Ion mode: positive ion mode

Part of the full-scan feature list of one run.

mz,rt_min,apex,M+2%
595.589,16.21,1.5e2,-
452.414,16.21,1.3e2,-
481.448,16.21,1.3e2,-
377.300,16.21,1.1e2,-
515.428,16.21,1.0e2,-
422.376,16.21,7.6e1,-
457.354,16.21,7.2e1,-
365.296,16.21,6.8e1,-
700.546,16.21,6.5e1,-
243.889,16.21,4.3e1,-
111.526,16.21,3.5e1,-
438.393,16.22,1.7e2,-
610.623,16.22,1.6e2,-
478.435,16.22,1.5e2,-
676.662,16.22,1.5e2,-
543.456,16.22,1.4e2,-
545.470,16.22,1.4e2,-
489.412,16.22,1.3e2,-
671.589,16.22,9.2e1,-
596.512,16.22,8.8e1,-
583.604,16.22,8.5e1,-
394.346,16.22,7.9e1,-
696.637,16.22,7.8e1,-
408.360,16.22,6.9e1,-
363.285,16.22,6.5e1,-
431.338,16.22,5.7e1,-
688.526,16.22,5.5e1,-
598.628,16.22,5.3e1,-
441.369,16.23,1.5e2,-
453.407,16.23,1.4e2,-
585.494,16.23,1.3e2,-
476.423,16.23,1.1e2,-
513.417,16.23,1.1e2,-
718.723,16.23,5.9e1,-
432.354,16.23,4.1e1,-
624.629,16.24,1.6e2,-
598.530,16.24,1.5e2,-
589.543,16.24,1.5e2,-
684.614,16.24,1.1e2,-
683.580,16.24,8.6e1,-
703.550,16.24,8.3e1,-
704.687,16.24,7.8e1,-
639.653,16.24,7.0e1,-
375.275,16.24,5.1e1,-
667.690,16.24,5.1e1,-
412.380,16.24,4.8e1,-
215.131,16.24,3.8e1,-
498.405,16.24,1.4e2,-
505.454,16.24,1.3e2,-
501.412,16.24,1.2e2,-
633.596,16.24,1.1e2,-
702.547,16.24,1.1e2,-
568.471,16.24,9.2e1,-
409.361,16.24,6.2e1,-
349.292,16.24,5.7e1,-
407.345,16.24,5.6e1,-
405.330,16.24,4.2e1,-
525.517,16.25,1.6e2,-
483.469,16.25,1.0e2,-
514.432,16.25,9.0e1,-
644.217,16.25,8.9e1,-
500.424,16.25,8.7e1,-
352.307,16.25,5.7e1,-
715.582,16.25,5.4e1,-
420.352,16.25,5.2e1,-
768.658,16.25,4.7e1,-
371.106,16.26,1.7e2,-
476.416,16.26,1.1e2,-
672.638,16.26,1.1e2,-
633.158,16.26,1.0e2,-
611.175,16.26,7.7e1,-
499.504,16.26,7.1e1,-
600.456,16.26,6.2e1,-
593.161,16.26,6.2e1,-
570.599,16.26,6.0e1,-
691.695,16.26,5.7e1,-
413.380,16.26,4.9e1,-
658.513,16.27,1.6e2,-
509.487,16.27,1.4e2,-
424.374,16.27,1.4e2,-
479.428,16.27,1.4e2,-
617.572,16.27,1.4e2,-
644.489,16.27,6.8e1,-
313.243,16.27,6.2e1,-
567.448,16.27,5.9e1,-
610.182,16.27,4.4e1,-
628.571,16.28,1.6e2,-
487.384,16.28,1.2e2,-
595.492,16.28,7.3e1,-
273.172,16.28,6.8e1,-
744.568,16.28,6.0e1,-
402.299,16.28,4.5e1,-
485.490,16.28,4.3e1,-
526.438,16.29,1.7e2,-
455.396,16.29,1.5e2,-
595.598,16.29,1.2e2,-
651.658,16.29,9.7e1,-
443.336,16.29,8.9e1,-
429.322,16.29,8.4e1,-
422.374,16.29,7.6e1,-
397.341,16.29,6.5e1,-
354.292,16.29,6.4e1,-
413.286,16.29,4.2e1,-
335.283,16.29,1.3e2,-
411.363,16.29,1.1e2,-
473.371,16.29,1.0e2,-
616.463,16.29,8.5e1,-
625.644,16.29,6.7e1,-
149.031,16.29,6.4e1,-
103.960,16.29,5.8e1,-
467.423,16.30,1.2e2,-
380.330,16.30,9.4e1,-
645.607,16.30,8.5e1,-
102.087,16.30,7.4e1,-
528.557,16.30,6.1e1,-
424.368,16.31,1.3e2,-
571.484,16.31,1.3e2,-
635.620,16.31,1.1e2,-
629.560,16.31,1.1e2,-
623.290,16.31,8.8e1,-
686.662,16.31,7.7e1,-
394.350,16.31,7.5e1,-
469.452,16.31,7.2e1,-
671.273,16.31,7.1e1,-
587.526,16.32,1.4e2,-
421.358,16.32,8.7e1,-
426.397,16.32,7.3e1,-
407.338,16.32,6.2e1,-
611.649,16.32,5.6e1,-
934.711,16.32,5.6e1,-
607.596,16.33,1.6e2,-
676.663,16.33,1.4e2,-
688.662,16.33,1.3e2,-
569.581,16.33,1.2e2,-
652.668,16.33,1.1e2,-
516.451,16.33,1.1e2,-
499.394,16.33,8.6e1,-
460.383,16.33,8.1e1,-
397.347,16.33,7.6e1,-
365.295,16.33,6.3e1,-
587.510,16.34,1.4e2,-
658.624,16.34,1.2e2,-
583.589,16.34,9.4e1,-
434.366,16.34,6.2e1,-
338.348,16.34,4.9e1,-
760.578,16.34,4.6e1,-
503.431,16.35,1.4e2,-
702.545,16.35,1.2e2,-
661.628,16.35,8.4e1,-
486.405,16.35,7.8e1,-
675.659,16.35,6.9e1,-
728.700,16.35,5.0e1,-
706.724,16.35,5.0e1,-
395.342,16.35,4.7e1,-
933.652,16.35,4.7e1,-
449.385,16.35,1.4e2,-
920.693,16.35,1.3e2,-
624.643,16.35,1.2e2,-
599.516,16.35,1.2e2,-
699.600,16.35,1.1e2,-
717.581,16.35,6.9e1,-
371.288,16.35,6.3e1,-
442.356,16.35,5.9e1,-
499.501,16.35,5.7e1,-
381.327,16.35,5.7e1,-
720.586,16.35,5.3e1,-
282.281,16.35,5.1e1,-
102.078,16.35,3.7e1,-
621.421,16.35,3.6e1,-
519.465,16.36,1.5e2,-
401.291,16.36,1.5e2,-
487.392,16.36,1.1e2,-
540.444,16.36,9.3e1,-
421.355,16.36,8.6e1,-
419.343,16.36,8.2e1,-
596.497,16.36,6.7e1,-
368.318,16.36,6.1e1,-
412.392,16.36,5.2e1,-
598.629,16.36,5.0e1,-
591.557,16.37,1.6e2,-
612.534,16.37,1.6e2,-
670.591,16.37,1.6e2,-
660.637,16.37,1.5e2,-
441.365,16.37,1.4e2,-
457.361,16.37,9.5e1,-
488.416,16.37,9.4e1,-
483.465,16.37,9.2e1,-
647.617,16.37,8.9e1,-
583.487,16.37,7.4e1,-
368.312,16.37,5.8e1,-
686.537,16.37,5.7e1,-
703.697,16.37,4.2e1,-
455.404,16.38,1.5e2,-
454.376,16.38,1.4e2,-
559.484,16.38,1.3e2,-
481.442,16.38,1.3e2,-
597.514,16.38,1.1e2,-
627.536,16.38,1.1e2,-
146.987,16.38,1.1e2,-
623.537,16.38,8.5e1,-
